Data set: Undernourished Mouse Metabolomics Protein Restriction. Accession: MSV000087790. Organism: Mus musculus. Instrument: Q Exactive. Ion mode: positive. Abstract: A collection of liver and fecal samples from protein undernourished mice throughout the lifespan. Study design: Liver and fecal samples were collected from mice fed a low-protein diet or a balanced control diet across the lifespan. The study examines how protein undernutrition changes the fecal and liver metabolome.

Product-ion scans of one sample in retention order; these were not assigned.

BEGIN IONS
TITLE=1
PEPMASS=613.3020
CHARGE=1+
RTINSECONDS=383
498.305 42
480.293 65
462.282 100
337.263 31
319.252 17
227.151 21
213.170 14
209.139 22
208.071 17
199.155 15
185.138 14
157.106 18
126.026 75
95.089 14
END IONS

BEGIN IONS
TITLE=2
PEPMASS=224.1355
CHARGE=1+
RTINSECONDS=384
224.135 100
165.060 42
159.974 16
155.979 7
141.963 11
131.978 6
121.069 31
119.053 11
113.967 20
93.073 80
91.057 20
79.057 25
60.083 9
58.067 14
END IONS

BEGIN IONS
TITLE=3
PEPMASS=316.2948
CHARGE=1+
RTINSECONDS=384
316.294 52
298.283 9
280.273 9
121.105 3
107.089 3
95.088 10
83.088 3
81.072 11
79.057 6
69.072 5
67.056 9
60.046 100
56.051 4
55.056 6
END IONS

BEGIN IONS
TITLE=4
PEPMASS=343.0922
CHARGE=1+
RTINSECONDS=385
343.091 100
328.068 25
325.079 6
313.044 10
301.079 56
283.069 22
273.083 6
259.068 30
255.072 7
241.056 12
231.073 29
217.056 6
213.061 15
85.031 6
END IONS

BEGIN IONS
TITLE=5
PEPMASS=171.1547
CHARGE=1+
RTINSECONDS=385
171.154 100
148.982 4
111.084 4
107.089 4
89.074 83
86.886 3
83.088 28
81.905 3
72.047 96
70.078 3
55.056 24
END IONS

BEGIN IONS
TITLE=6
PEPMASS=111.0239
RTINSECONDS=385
97.012 37
93.048 5
88.007 100
83.063 3
79.001 4
70.067 11
58.021 3
57.937 4
END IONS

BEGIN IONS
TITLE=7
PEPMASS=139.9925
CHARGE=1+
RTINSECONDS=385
120.833 6
116.976 100
89.024 5
83.063 8
70.067 8
58.067 22
57.937 39
END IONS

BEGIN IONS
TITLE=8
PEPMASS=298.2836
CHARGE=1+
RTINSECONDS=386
280.272 100
262.261 7
250.260 9
176.059 4
95.088 8
91.057 5
83.088 5
82.068 5
81.072 15
79.057 5
69.072 11
67.056 10
56.051 16
55.056 17
END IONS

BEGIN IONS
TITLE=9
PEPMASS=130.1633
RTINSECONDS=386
130.163 100
115.139 1
113.967 6
110.071 1
107.955 1
96.012 2
88.115 46
87.007 45
84.084 3
78.001 8
74.099 9
74.026 8
67.056 2
57.072 8
END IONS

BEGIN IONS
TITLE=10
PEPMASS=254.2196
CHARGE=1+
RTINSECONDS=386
254.219 28
237.192 46
135.121 27
121.105 25
109.105 65
107.089 20
95.089 100
93.073 25
83.088 17
81.072 79
79.057 22
69.072 18
67.056 66
55.056 22
END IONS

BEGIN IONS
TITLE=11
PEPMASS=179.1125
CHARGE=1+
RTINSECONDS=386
179.112 79
170.198 5
151.079 23
142.825 4
137.101 5
133.068 5
120.986 3
116.835 4
73.031 5
57.036 100
END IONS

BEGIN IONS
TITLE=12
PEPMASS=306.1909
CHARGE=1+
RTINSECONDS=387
306.192 68
288.180 14
191.113 12
189.095 5
162.072 8
151.080 100
150.072 14
147.186 5
126.108 7
123.084 10
122.077 7
118.031 5
113.063 7
67.056 6
END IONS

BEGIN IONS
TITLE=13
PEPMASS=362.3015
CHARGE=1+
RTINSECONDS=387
277.224 80
203.134 44
187.139 95
173.123 74
125.100 46
109.104 94
99.084 38
99.047 38
97.104 44
93.073 51
83.088 38
81.072 58
67.056 100
55.056 51
END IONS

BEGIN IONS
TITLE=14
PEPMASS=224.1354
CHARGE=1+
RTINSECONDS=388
224.135 100
200.978 6
165.060 36
159.974 14
155.979 6
141.963 13
121.069 23
119.053 7
113.967 21
93.073 67
91.057 18
79.057 23
60.083 9
58.067 13
END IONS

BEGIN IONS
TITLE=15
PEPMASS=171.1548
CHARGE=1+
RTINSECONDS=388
171.155 91
154.838 3
125.063 3
104.859 3
89.074 80
83.088 31
77.005 2
72.047 100
69.072 5
55.056 18
END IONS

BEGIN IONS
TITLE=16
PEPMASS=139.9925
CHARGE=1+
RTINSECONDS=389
116.976 100
83.063 9
58.067 18
57.937 27
END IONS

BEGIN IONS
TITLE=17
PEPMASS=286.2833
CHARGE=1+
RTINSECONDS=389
268.272 100
250.261 9
238.260 14
97.104 6
95.088 7
93.073 6
83.088 8
81.072 9
79.057 7
69.072 15
67.056 13
57.072 9
56.052 18
55.056 15
END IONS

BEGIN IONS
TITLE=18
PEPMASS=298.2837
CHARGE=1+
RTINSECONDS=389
280.272 100
262.259 4
250.261 5
119.090 4
95.088 7
91.057 6
83.088 6
82.068 4
81.072 16
79.057 10
69.072 7
67.056 13
56.051 6
55.056 11
END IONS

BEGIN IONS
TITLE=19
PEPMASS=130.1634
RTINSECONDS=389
130.163 100
113.967 7
89.959 1
88.115 48
87.007 35
86.099 2
86.009 2
84.083 3
78.001 7
74.099 12
74.026 4
71.040 1
57.072 8
END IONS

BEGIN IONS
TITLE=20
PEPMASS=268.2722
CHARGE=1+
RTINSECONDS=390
268.272 100
258.724 5
250.260 7
238.259 15
95.088 7
83.088 10
82.068 6
81.072 10
71.088 6
69.072 12
67.056 9
57.072 11
56.051 21
55.056 17
END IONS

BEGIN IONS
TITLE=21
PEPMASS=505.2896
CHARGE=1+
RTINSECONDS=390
179.054 71
162.027 100
144.016 24
119.089 25
117.073 24
116.020 34
105.073 25
93.073 27
91.057 52
81.072 25
79.057 28
76.024 86
67.056 29
58.997 23
END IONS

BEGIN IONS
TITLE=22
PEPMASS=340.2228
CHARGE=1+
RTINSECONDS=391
295.200 45
267.204 42
249.193 14
211.140 23
199.154 10
165.133 8
161.101 14
149.101 8
147.121 11
133.106 22
121.105 10
119.089 12
105.073 8
57.072 100
END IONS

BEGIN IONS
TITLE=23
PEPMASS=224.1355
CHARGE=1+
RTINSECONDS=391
224.135 100
200.978 5
165.060 46
159.974 14
141.963 13
121.069 24
119.053 8
113.967 24
97.972 5
93.073 73
91.057 21
79.057 22
60.083 9
58.067 15
END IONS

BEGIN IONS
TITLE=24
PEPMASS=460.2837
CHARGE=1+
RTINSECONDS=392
415.225 7
281.148 3
147.070 3
135.085 20
133.069 2
129.058 2
119.089 100
111.048 2
107.089 17
91.057 4
83.052 2
69.036 4
END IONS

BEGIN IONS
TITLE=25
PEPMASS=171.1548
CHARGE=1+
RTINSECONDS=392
171.155 100
162.837 3
100.115 4
89.943 3
89.074 86
83.088 31
72.047 97
69.072 4
55.058 3
55.056 21
END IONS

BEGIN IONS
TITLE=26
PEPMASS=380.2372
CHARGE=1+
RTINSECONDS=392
380.237 28
271.178 10
242.164 6
230.165 45
191.113 36
177.097 9
151.080 100
139.116 7
123.084 14
111.120 12
95.088 12
92.056 16
75.029 66
69.072 23
END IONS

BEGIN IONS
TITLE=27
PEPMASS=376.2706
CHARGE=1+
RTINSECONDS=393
376.271 100
358.262 2
302.196 18
293.195 8
292.211 9
275.184 7
219.120 2
218.135 3
209.135 10
208.151 2
191.124 2
126.059 3
125.075 4
57.072 46
END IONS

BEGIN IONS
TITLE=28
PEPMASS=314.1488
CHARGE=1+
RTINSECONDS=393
286.116 10
268.105 100
212.114 15
184.118 9
END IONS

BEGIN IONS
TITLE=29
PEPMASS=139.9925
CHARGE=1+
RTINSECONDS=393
116.976 100
83.063 8
69.072 6
58.067 17
57.937 25
51.040 4
END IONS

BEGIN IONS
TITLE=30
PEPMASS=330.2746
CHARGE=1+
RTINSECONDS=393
295.236 45
277.225 100
269.275 65
268.272 73
189.118 61
179.149 36
151.117 40
125.100 58
99.084 71
97.104 52
95.088 35
81.072 38
71.088 86
55.056 44
END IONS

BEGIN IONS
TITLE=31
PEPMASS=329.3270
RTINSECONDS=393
329.326 19
268.272 100
109.105 3
98.987 23
95.088 5
85.104 4
85.091 3
81.073 4
71.088 7
69.072 3
67.057 3
58.067 3
57.072 8
END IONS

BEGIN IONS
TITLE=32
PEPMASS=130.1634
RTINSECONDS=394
130.163 100
113.967 4
96.012 2
92.943 1
90.916 2
88.115 46
87.007 32
84.083 4
78.001 5
74.099 11
74.026 7
57.072 7
56.897 1
51.904 1
END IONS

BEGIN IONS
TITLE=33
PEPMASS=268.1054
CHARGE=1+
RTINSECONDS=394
268.105 100
240.147 2
212.114 26
184.118 33
106.135 2
57.072 2
END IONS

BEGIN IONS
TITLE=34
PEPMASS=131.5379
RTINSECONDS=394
116.976 5
115.968 12
97.013 43
89.118 3
88.007 100
86.099 96
79.001 9
72.083 3
69.072 6
END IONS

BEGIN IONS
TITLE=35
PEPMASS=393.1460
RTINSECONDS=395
376.271 100
302.198 8
299.101 50
292.211 5
287.100 31
209.135 7
197.050 21
179.040 96
167.039 18
149.028 12
147.049 12
121.032 6
107.053 21
57.072 18
END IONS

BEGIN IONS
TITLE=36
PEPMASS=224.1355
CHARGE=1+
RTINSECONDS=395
224.135 100
165.060 38
159.975 14
155.980 5
141.963 14
121.069 25
119.053 8
113.967 20
97.972 5
93.073 71
91.057 20
79.057 23
60.083 8
58.067 14
END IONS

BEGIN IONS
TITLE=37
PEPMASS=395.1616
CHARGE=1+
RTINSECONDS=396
301.116 48
289.116 22
207.071 6
195.072 41
183.071 9
177.060 18
153.060 19
149.064 4
147.049 4
141.059 2
107.053 100
91.057 2
79.057 2
END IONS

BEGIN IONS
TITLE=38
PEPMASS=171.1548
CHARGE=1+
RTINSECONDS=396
171.155 100
127.035 3
89.074 80
83.088 29
72.047 91
55.056 22
END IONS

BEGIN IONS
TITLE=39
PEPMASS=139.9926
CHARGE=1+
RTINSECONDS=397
116.976 100
83.063 6
70.067 5
58.067 20
57.937 28
55.031 5
END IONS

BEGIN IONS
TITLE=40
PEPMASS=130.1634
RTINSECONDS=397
130.163 100
113.967 5
111.972 1
88.115 48
87.007 30
86.099 4
86.009 2
84.083 2
78.001 8
77.095 1
74.099 11
74.026 7
68.912 1
57.072 11
END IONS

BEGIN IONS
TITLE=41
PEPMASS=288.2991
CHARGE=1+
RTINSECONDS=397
288.298 41
270.287 83
252.276 5
240.276 20
109.105 12
97.104 6
95.089 22
83.088 14
81.072 15
69.072 11
67.056 14
60.046 100
57.072 8
55.056 13
END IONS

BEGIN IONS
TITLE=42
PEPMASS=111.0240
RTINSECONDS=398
97.013 44
93.048 7
88.007 100
83.063 7
79.001 8
70.067 12
END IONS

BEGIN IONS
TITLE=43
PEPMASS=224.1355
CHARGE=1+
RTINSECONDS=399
224.135 100
165.060 34
159.975 17
155.979 8
141.963 13
121.069 20
119.053 8
113.967 22
97.972 6
93.073 69
91.057 17
79.057 22
60.083 10
58.067 13
END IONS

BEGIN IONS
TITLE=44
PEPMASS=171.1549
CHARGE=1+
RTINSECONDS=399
171.155 93
100.115 4
89.943 3
89.074 88
83.088 30
72.047 100
55.056 17
END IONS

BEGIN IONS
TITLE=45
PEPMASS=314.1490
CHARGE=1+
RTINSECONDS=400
286.117 10
268.105 100
212.114 15
184.118 8
END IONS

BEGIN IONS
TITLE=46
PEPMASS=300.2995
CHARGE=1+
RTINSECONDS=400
282.288 100
264.277 7
252.276 11
95.089 7
93.073 5
83.088 6
81.072 8
79.057 5
71.088 4
69.072 10
67.056 11
57.072 8
56.051 13
55.056 10
END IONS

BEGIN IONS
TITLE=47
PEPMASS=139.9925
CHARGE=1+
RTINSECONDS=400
116.976 100
99.999 5
83.063 6
70.067 7
58.067 17
57.937 31
END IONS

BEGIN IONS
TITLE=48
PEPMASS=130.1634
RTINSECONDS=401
130.163 100
117.933 1
113.967 7
96.013 2
88.115 48
87.007 30
86.100 2
84.083 4
78.001 7
74.099 12
74.026 6
70.068 1
57.074 2
57.072 8
END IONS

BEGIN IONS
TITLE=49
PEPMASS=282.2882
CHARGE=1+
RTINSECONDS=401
282.288 100
264.278 7
252.276 9
97.105 5
95.088 5
93.073 8
83.088 8
81.073 8
79.056 7
69.072 12
67.057 7
57.072 9
56.051 15
55.056 10
END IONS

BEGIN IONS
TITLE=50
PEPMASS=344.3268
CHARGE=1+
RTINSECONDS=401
344.326 12
308.303 17
287.966 6
112.040 6
93.073 6
79.057 6
69.035 6
67.057 10
62.004 5
60.047 100
END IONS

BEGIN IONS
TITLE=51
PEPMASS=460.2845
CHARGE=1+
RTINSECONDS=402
415.224 4
401.692 2
281.147 5
157.049 2
135.085 35
129.059 3
119.089 100
107.089 18
95.088 4
93.982 3
93.073 3
91.057 3
69.036 4
67.056 3
END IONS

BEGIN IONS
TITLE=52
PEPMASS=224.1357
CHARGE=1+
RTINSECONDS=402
224.135 100
200.979 6
165.060 39
159.974 17
155.980 7
141.963 15
121.069 26
119.053 9
113.967 26
93.073 65
91.057 17
79.057 24
60.083 8
58.067 15
END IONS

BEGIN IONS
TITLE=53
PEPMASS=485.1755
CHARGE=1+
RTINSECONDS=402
391.129 100
379.129 49
297.085 36
285.085 32
273.084 14
271.068 22
253.057 12
195.035 88
183.035 19
177.024 90
165.023 61
121.068 19
109.032 41
107.052 66
END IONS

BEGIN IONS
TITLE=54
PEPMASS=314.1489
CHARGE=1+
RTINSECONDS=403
286.116 12
268.105 100
212.114 11
184.118 8
END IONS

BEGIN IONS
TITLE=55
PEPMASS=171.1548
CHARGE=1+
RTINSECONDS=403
171.155 94
107.089 4
89.074 78
83.088 31
79.108 3
72.047 100
55.056 26
53.999 2
END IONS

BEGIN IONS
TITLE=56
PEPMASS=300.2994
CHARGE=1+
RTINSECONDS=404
282.288 100
264.276 8
252.276 11
95.088 6
93.073 4
83.088 6
82.068 5
81.072 8
79.057 5
69.072 9
67.056 10
57.072 7
56.051 14
55.056 10
END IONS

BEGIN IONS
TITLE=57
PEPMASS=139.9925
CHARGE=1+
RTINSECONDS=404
116.976 100
83.063 6
58.067 22
57.937 28
END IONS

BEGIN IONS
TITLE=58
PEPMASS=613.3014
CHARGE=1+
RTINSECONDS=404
516.315 24
498.304 46
480.292 51
462.282 100
337.262 30
319.252 19
282.287 17
227.150 16
209.139 30
208.071 15
199.155 15
159.122 16
126.026 69
95.088 14
END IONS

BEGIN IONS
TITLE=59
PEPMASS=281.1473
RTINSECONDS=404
147.070 10
135.085 100
129.058 10
119.089 10
111.047 8
107.089 79
91.057 6
91.042 7
85.031 14
83.052 12
81.036 6
69.036 53
61.030 12
57.035 15
END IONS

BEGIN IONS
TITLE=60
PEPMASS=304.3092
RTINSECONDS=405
304.309 100
212.244 29
171.835 4
113.064 15
91.057 95
73.965 4
58.067 33
END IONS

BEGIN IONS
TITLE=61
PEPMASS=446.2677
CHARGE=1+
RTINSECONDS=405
415.224 7
281.146 4
135.085 25
119.089 100
107.089 19
91.057 4
85.031 2
69.036 6
END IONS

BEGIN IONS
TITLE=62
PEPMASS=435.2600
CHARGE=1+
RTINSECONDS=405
418.233 5
417.231 4
137.091 8
136.088 21
135.085 24
121.096 21
120.093 77
119.089 100
109.096 4
108.092 18
107.089 24
91.057 6
85.031 3
69.036 12
END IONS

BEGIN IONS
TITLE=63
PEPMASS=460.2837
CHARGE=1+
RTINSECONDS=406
415.224 8
281.147 3
135.085 21
129.059 2
119.089 100
107.089 13
91.057 4
69.036 5
END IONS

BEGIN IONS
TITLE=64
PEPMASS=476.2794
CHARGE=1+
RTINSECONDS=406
415.224 8
281.147 4
135.085 23
133.069 2
119.089 100
111.048 2
107.089 16
91.057 4
85.031 2
69.036 7
END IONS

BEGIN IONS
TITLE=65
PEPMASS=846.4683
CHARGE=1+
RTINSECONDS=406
415.224 23
281.147 5
135.085 26
129.059 2
119.089 100
111.047 2
107.089 17
91.057 3
85.031 2
83.052 3
69.036 6
END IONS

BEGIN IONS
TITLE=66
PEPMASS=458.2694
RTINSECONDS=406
415.224 4
281.147 3
135.085 21
129.059 2
119.089 100
107.089 15
91.057 3
69.036 4
END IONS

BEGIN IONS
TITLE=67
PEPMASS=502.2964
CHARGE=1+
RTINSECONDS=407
415.225 7
338.922 2
281.146 3
135.085 14
133.069 3
119.089 100
107.089 9
91.057 3
88.115 3
88.078 69
71.051 2
70.067 10
69.036 2
END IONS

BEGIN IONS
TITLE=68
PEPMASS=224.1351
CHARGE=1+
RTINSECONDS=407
224.135 100
200.979 7
165.060 40
159.974 18
155.980 6
141.963 13
121.069 24
119.053 7
113.967 26
93.073 62
91.057 17
79.057 18
60.083 7
58.067 14
END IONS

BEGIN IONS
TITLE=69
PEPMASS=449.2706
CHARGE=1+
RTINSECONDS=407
145.106 25
133.069 54
131.089 40
129.074 42
122.031 100
119.089 47
117.073 50
105.073 42
95.088 28
93.073 56
91.057 77
81.072 29
79.057 74
67.056 55
END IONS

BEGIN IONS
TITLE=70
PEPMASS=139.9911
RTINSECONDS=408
131.831 3
116.976 100
83.063 8
70.068 3
58.067 24
57.937 25
END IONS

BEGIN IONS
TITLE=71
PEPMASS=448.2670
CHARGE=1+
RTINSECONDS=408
143.090 34
133.069 37
131.090 46
129.074 42
122.031 100
119.089 62
117.074 54
107.089 33
105.073 53
93.073 49
91.057 84
81.072 43
79.057 69
67.056 58
END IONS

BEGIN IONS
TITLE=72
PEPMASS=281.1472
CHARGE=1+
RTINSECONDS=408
147.069 11
135.085 100
129.058 12
123.084 9
111.048 6
107.089 65
91.057 6
91.042 8
85.031 15
83.052 13
69.036 41
61.031 13
57.035 16
55.056 9
END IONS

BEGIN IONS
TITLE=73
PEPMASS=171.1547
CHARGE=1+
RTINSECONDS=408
171.155 100
148.087 2
89.074 76
83.088 21
80.905 2
72.047 73
55.056 17
END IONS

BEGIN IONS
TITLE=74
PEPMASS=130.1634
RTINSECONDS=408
130.163 100
113.967 5
88.115 41
87.007 27
86.099 2
84.083 2
78.001 5
74.099 10
74.026 6
70.067 2
67.006 1
57.072 9
52.028 1
END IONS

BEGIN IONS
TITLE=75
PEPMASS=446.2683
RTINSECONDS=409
415.226 7
381.116 4
329.148 4
270.230 4
176.164 4
149.101 8
135.085 29
119.089 100
107.089 17
95.087 4
91.057 6
83.052 4
69.036 7
67.056 6
END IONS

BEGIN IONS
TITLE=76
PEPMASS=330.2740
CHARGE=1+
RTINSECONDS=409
295.236 55
277.225 76
173.123 55
155.111 36
109.105 59
97.104 27
95.088 56
93.073 47
83.088 43
81.072 100
79.057 53
69.072 37
67.056 91
55.056 47
END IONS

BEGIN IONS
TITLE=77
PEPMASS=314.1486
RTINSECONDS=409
286.117 12
268.105 100
212.114 12
184.118 6
END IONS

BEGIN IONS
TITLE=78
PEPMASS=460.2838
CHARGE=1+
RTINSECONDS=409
415.224 9
281.146 4
135.085 22
129.059 2
119.089 100
107.089 13
91.057 3
83.052 2
69.036 5
END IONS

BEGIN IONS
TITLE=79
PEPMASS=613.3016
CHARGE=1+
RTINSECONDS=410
516.315 14
498.301 53
480.292 55
462.281 100
337.261 47
319.251 20
227.150 14
209.139 33
208.071 13
199.154 16
183.122 12
159.122 16
157.106 15
126.026 73
END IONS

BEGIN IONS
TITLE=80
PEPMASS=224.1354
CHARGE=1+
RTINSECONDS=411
224.135 100
200.978 7
165.060 35
159.974 22
141.963 16
121.069 25
119.053 8
113.967 33
97.972 9
93.073 70
91.057 18
79.057 21
60.083 8
58.067 16
END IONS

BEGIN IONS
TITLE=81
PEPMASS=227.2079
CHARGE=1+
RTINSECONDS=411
191.185 64
151.153 61
149.137 36
135.121 33
123.121 30
121.105 44
109.105 94
107.089 37
95.088 100
83.088 30
81.072 30
69.072 87
67.056 19
55.056 20
END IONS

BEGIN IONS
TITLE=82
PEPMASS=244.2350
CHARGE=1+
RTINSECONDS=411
227.207 100
191.185 85
151.153 54
149.137 25
135.121 23
123.121 24
121.105 30
109.105 63
107.089 19
95.089 63
85.067 11
83.088 23
81.072 12
69.072 46
END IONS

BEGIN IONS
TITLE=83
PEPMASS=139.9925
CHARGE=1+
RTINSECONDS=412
139.992 4
116.976 100
83.063 5
70.068 4
69.072 5
58.067 25
57.937 25
55.031 4
END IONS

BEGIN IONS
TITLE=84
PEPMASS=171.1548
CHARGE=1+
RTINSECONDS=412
171.154 100
118.884 2
89.074 85
83.088 28
72.047 95
55.056 20
END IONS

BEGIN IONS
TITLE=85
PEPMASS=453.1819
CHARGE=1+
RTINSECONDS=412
453.181 100
450.951 8
353.676 7
342.691 7
179.149 10
105.073 7
81.073 12
67.056 7
51.908 5
END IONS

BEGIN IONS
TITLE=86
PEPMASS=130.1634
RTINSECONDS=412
130.163 100
113.967 6
112.970 1
96.012 3
88.115 42
87.007 34
86.008 1
84.084 2
84.047 1
78.001 9
74.099 10
74.026 5
57.072 8
53.004 1
END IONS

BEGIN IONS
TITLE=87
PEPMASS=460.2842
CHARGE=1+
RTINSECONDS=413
415.224 6
281.147 4
135.085 23
129.059 2
119.089 100
107.089 12
91.057 2
69.036 4
END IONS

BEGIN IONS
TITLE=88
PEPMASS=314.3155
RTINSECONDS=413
296.304 85
286.115 10
278.293 7
268.105 100
266.292 8
212.114 14
184.118 8
95.089 7
81.072 8
69.072 7
67.056 8
57.072 7
56.051 12
55.056 7
END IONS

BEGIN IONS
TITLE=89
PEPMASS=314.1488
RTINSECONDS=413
296.304 83
286.116 12
278.292 6
268.105 100
266.292 8
212.113 12
184.118 8
83.088 4
81.072 7
69.072 7
67.056 6
57.072 5
56.051 8
55.056 7
END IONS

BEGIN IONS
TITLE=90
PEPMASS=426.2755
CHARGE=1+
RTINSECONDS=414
285.251 100
254.255 3
109.105 5
97.104 3
95.088 10
85.104 10
83.088 3
81.072 7
71.088 18
69.072 6
67.056 5
57.072 27
57.036 11
55.056 3
END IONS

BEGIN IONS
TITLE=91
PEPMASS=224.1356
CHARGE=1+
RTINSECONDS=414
224.135 100
200.978 8
165.060 35
159.974 22
155.980 8
141.963 18
121.069 21
113.967 28
97.972 8
93.073 57
91.057 16
79.057 19
72.940 8
58.067 14
END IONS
